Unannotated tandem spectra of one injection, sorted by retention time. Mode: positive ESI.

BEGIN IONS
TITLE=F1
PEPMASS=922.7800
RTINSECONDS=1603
598.628 3
599.565 26
600.563 68
601.553 56
602.589 8
603.565 7
622.615 3
623.555 10
624.564 20
625.594 20
626.678 3
887.822 8
904.857 24
905.835 100
END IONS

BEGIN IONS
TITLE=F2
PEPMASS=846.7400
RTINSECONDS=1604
546.553 5
547.539 13
548.539 32
549.510 32
574.529 8
575.523 9
599.544 5
600.554 19
601.543 27
603.555 3
811.789 7
828.916 6
829.775 100
END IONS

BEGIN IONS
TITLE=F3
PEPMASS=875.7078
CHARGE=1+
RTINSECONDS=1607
573.536 7
593.570 5
595.476 100
596.473 9
597.518 5
599.520 6
621.524 66
622.526 7
END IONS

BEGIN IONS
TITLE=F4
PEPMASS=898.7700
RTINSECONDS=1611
598.568 4
599.578 13
600.583 29
601.552 29
863.790 4
880.865 15
881.814 100
END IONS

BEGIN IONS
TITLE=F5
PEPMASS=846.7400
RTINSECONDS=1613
546.491 7
547.545 12
548.537 13
549.540 21
550.564 31
551.553 29
572.540 10
573.538 15
574.551 8
575.546 12
600.583 12
601.588 20
811.759 14
829.751 100
END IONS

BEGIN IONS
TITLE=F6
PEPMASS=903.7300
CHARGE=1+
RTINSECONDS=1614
599.667 4
600.622 6
619.618 14
620.651 30
621.624 51
622.581 100
623.539 32
624.558 35
625.564 6
END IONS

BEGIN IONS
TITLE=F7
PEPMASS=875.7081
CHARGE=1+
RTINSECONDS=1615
573.576 1
575.518 2
593.558 3
595.492 17
596.455 2
597.478 20
598.450 2
619.469 19
620.501 2
621.491 5
623.592 1
875.716 100
END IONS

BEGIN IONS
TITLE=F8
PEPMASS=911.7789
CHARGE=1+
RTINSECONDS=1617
183.149 100
442.483 88
445.140 92
END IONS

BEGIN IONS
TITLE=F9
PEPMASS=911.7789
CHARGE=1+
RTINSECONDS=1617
573.870 1
587.586 2
588.541 4
589.664 6
590.634 2
626.521 4
628.680 2
826.805 2
851.836 2
864.695 2
892.937 2
894.047 3
894.897 17
911.773 100
END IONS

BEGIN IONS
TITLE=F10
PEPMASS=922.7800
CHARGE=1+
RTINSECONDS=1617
575.574 7
576.586 14
577.556 7
597.543 3
599.538 20
601.581 5
623.578 6
625.596 33
627.605 5
887.839 6
905.021 7
905.828 100
END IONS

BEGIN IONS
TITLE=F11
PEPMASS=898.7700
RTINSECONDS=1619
597.539 4
598.538 14
599.563 18
600.551 15
601.583 21
602.564 19
603.550 18
863.783 7
880.937 16
881.793 100
END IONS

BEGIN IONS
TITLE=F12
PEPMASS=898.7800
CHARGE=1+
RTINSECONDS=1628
287.283 4
288.291 4
575.628 31
576.592 81
577.572 67
599.571 6
600.575 10
601.577 10
623.540 4
624.595 16
625.558 17
863.924 7
880.911 16
881.862 100
END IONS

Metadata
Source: Homo sapiens
Acquired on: LTQ Velos ETD
Preparation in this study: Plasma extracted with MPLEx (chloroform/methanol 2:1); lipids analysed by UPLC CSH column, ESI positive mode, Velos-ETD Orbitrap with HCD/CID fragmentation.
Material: blood plasma
Method: LC-MS/MS lipidomics, positive mode
Clinical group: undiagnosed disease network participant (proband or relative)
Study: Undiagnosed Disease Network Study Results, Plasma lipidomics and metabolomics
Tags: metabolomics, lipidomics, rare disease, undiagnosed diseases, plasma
